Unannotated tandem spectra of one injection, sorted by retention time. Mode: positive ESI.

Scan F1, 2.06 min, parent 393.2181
(329.1786, 1000), (327.1586, 790), (347.1826, 442), (149.0222, 267), (311.1652, 249), (177.0887, 239), (309.1506, 232), (225.0563, 221), (165.0407, 212), (325.1505, 207), (335.1790, 202), (307.1359, 200), (263.0990, 188), (313.2013, 181), (139.0379, 167), (177.0327, 163), (264.0800, 161), (133.0896, 156)

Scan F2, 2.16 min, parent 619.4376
(540.0051, 1000), (335.1664, 759), (477.9902, 600), (558.0151, 370), (337.1843, 272), (475.9983, 263), (339.2119, 260), (455.9911, 226), (355.1965, 219), (356.1908, 191), (321.2117, 183), (336.1708, 179), (413.9685, 167), (415.9710, 161), (331.9531, 153), (238.0699, 131), (338.1945, 129), (353.9478, 126)

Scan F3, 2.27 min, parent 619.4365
(540.0068, 1000), (335.1667, 731), (355.1944, 405), (558.0198, 315), (455.9884, 249), (337.1892, 231), (351.9620, 228), (477.9945, 207), (393.9684, 200), (333.1534, 198), (413.9772, 197), (353.1726, 183), (339.2220, 182), (475.9938, 177), (415.9703, 161), (336.1681, 149), (353.1935, 145), (541.0094, 142)

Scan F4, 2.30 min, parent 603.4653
(337.2050, 1000), (319.1939, 650), (338.2116, 501), (321.2067, 473), (339.2196, 431), (340.2226, 256), (357.2368, 230), (355.2134, 197), (320.2023, 184), (335.1893, 144), (223.9980, 142), (325.2043, 138), (317.1733, 136), (336.2609, 136), (531.0602, 136), (340.0624, 133), (495.5684, 129), (227.8492, 123)

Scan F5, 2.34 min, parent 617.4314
(335.1667, 1000), (333.1544, 562), (355.1975, 368), (339.2245, 337), (337.1866, 314), (336.1732, 292), (540.0082, 289), (353.1827, 263), (477.9849, 176), (340.2264, 167), (321.2131, 159), (334.1540, 159), (295.1913, 156), (356.2007, 145), (168.0365, 134), (339.1868, 123), (357.2301, 122), (175.0078, 119)

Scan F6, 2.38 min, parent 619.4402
(540.0085, 1000), (335.1675, 913), (477.9930, 539), (558.0138, 479), (336.1747, 347), (357.2289, 310), (337.1856, 307), (355.1927, 306), (339.2227, 259), (475.9958, 253), (393.9778, 238), (395.9665, 214), (333.1562, 204), (455.9894, 188), (331.9561, 169), (334.1516, 162), (351.9677, 157), (252.0906, 155)

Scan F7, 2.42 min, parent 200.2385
(200.2386, 1000), (116.1453, 159), (132.9660, 116), (96.9362, 85), (94.0774, 71), (119.0825, 67), (95.0831, 66), (176.9780, 62), (189.0445, 62), (123.0367, 59), (141.0221, 58), (142.0532, 57), (168.9213, 56), (169.0738, 55), (152.1018, 53), (115.0415, 51), (129.9939, 51), (141.9655, 51)

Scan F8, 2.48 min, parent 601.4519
(337.2073, 1000), (319.1936, 816), (317.1808, 725), (339.2215, 712), (321.2116, 399), (335.1788, 275), (320.1998, 255), (336.1823, 231), (338.2039, 231), (335.1917, 196), (355.2172, 186), (317.2408, 182), (484.7776, 162), (343.2057, 156), (267.9940, 150), (486.9464, 146), (163.0317, 144), (304.2174, 144)

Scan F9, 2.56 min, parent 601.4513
(337.2055, 1000), (339.2192, 588), (321.2130, 497), (319.1981, 490), (355.2125, 365), (317.1769, 343), (338.2081, 319), (320.1964, 305), (335.1905, 294), (357.2374, 192), (336.1921, 187), (333.1573, 171), (333.2500, 161), (340.2288, 156), (318.1844, 142), (345.2104, 136), (169.8453, 134), (267.0832, 131)

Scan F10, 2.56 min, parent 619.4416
(540.0085, 1000), (335.1660, 662), (477.9901, 511), (558.0179, 359), (475.9934, 355), (355.1953, 308), (393.9673, 267), (415.9783, 245), (413.9824, 201), (339.2221, 194), (455.9907, 189), (331.9546, 186), (333.1514, 160), (359.2507, 159), (337.1883, 153), (336.1739, 145), (246.9883, 129), (291.9424, 128)

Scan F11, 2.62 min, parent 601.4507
(337.2061, 1000), (339.2228, 420), (319.1947, 290), (338.2088, 271), (317.1785, 231), (357.2299, 183), (335.1924, 159), (320.2106, 138), (355.2238, 128), (229.0721, 121), (318.1876, 119), (336.1899, 115), (320.1871, 113), (244.1006, 110), (150.1356, 109), (340.2285, 107), (321.2057, 106), (146.0158, 105)

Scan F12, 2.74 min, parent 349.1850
(349.1868, 1000), (273.1277, 207), (331.2103, 180), (262.3011, 151), (229.0473, 150), (87.0736, 143), (222.0629, 135), (279.0065, 135), (83.0897, 121), (327.1530, 121), (208.0550, 119), (153.0992, 116), (301.1677, 116), (200.9657, 114), (215.0340, 114), (327.3544, 114), (157.0316, 112), (325.1535, 111)

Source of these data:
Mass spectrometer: maXis
Run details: run type: blank
Dataset: Cave Bacteria Metabolic Profiling
